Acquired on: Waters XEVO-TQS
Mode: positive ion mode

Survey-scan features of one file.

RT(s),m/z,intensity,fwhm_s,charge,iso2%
159,443.957,8.8e6,130,-,-
159,444.335,8.8e6,134,-,-
159,443.768,7.6e6,70,-,-
159,280.436,7.3e6,24,-,-
159,371.305,6.4e6,42,-,-
161,414.342,7.1e6,16,-,-
161,121.051,6.6e6,22,-,-
161,370.737,6.5e6,26,-,-
163,114.118,7.3e6,14,-,-
163,443.642,6.0e6,54,-,-
165,149.161,7.5e6,116,-,-
165,414.846,7.2e6,20,-,-
165,121.114,6.4e6,28,-,-
167,444.209,9.4e6,130,-,-
167,444.146,8.9e6,132,-,-
167,355.488,6.1e6,16,-,-
167,429.339,6.0e6,12,-,-
167,368.406,5.7e6,14,-,-
171,444.587,6.6e6,20,-,-
173,443.831,8.0e6,132,-,-
173,114.244,6.7e6,22,-,-
175,112.605,6.7e6,10,-,-
177,428.771,6.9e6,38,-,-
179,114.181,6.3e6,22,-,-
184,113.992,8.0e6,86,-,-
184,113.109,6.9e6,42,-,-
186,112.983,8.9e6,38,-,-
190,429.024,6.6e6,32,-,-
192,113.866,7.4e6,86,-,-
194,239.096,6.6e6,14,-,-
196,112.920,8.4e6,70,-,-
198,325.682,7.4e6,14,-,-
198,114.118,7.2e6,26,-,-
200,489.134,9.6e6,130,-,-
204,489.450,8.7e6,86,-,-
210,112.983,7.5e6,22,-,-
212,489.260,9.4e6,144,-,-
212,113.046,8.0e6,58,-,-
214,112.794,7.9e6,62,-,-
214,422.407,7.4e6,12,-,-
216,489.197,1.0e7,150,-,-
216,489.071,9.6e6,144,-,-
218,488.882,1.3e7,146,-,-
218,489.323,8.6e6,136,-,-
218,112.731,7.6e6,60,-,-
220,499.846,7.5e6,16,-,-
224,462.230,8.6e6,14,-,-
230,422.470,9.0e6,28,-,-
232,499.909,9.5e6,42,-,-
234,500.098,1.3e7,54,-,-
234,422.281,9.6e6,40,-,-
234,422.092,8.7e6,28,-,-
236,499.972,1.0e7,50,-,-
236,422.218,9.1e6,30,-,-
238,489.008,9.9e6,128,-,-
240,471.807,9.6e6,30,-,-
242,358.324,1.2e7,24,-,-
242,358.135,1.1e7,22,-,-
242,472.689,8.9e6,24,-,-
244,358.450,1.1e7,14,-,-
246,358.387,1.2e7,20,-,-
246,358.513,1.2e7,20,-,-
246,358.198,1.1e7,18,-,-
246,358.009,1.1e7,14,-,-
250,221.891,1.7e7,10,-,-
250,222.017,1.6e7,10,-,-
250,221.828,1.6e7,10,-,-
250,222.080,1.6e7,12,-,-
250,221.954,1.5e7,10,-,-
250,222.206,1.5e7,12,-,-
250,222.269,1.5e7,24,-,-
250,221.765,1.4e7,12,-,-
250,428.330,1.3e7,18,-,-
250,222.332,1.3e7,8,-,-
250,428.204,1.2e7,12,-,-
250,428.267,1.2e7,12,-,-
250,428.015,1.2e7,10,-,-
252,330.156,1.6e7,32,-,-
252,330.093,1.6e7,30,-,-
252,222.143,1.6e7,12,-,-
252,330.030,1.6e7,26,-,-
252,500.035,1.1e7,84,-,-
254,472.122,1.5e7,66,-,-
254,472.563,1.3e7,76,-,-
254,366.138,1.3e7,62,-,-
254,366.075,1.3e7,40,-,-
254,366.012,1.3e7,44,-,-
254,365.948,1.1e7,42,-,-
256,430.599,1.9e7,112,-,-
256,330.345,1.8e7,32,-,-
256,330.282,1.7e7,32,-,-
256,330.408,1.7e7,34,-,-
256,330.471,1.7e7,32,-,-
256,429.843,1.7e7,104,-,-
256,330.219,1.7e7,32,-,-
256,472.248,1.6e7,70,-,-
256,472.374,1.6e7,80,-,-
256,472.311,1.5e7,90,-,-
256,329.967,1.5e7,20,-,-
256,329.904,1.5e7,18,-,-
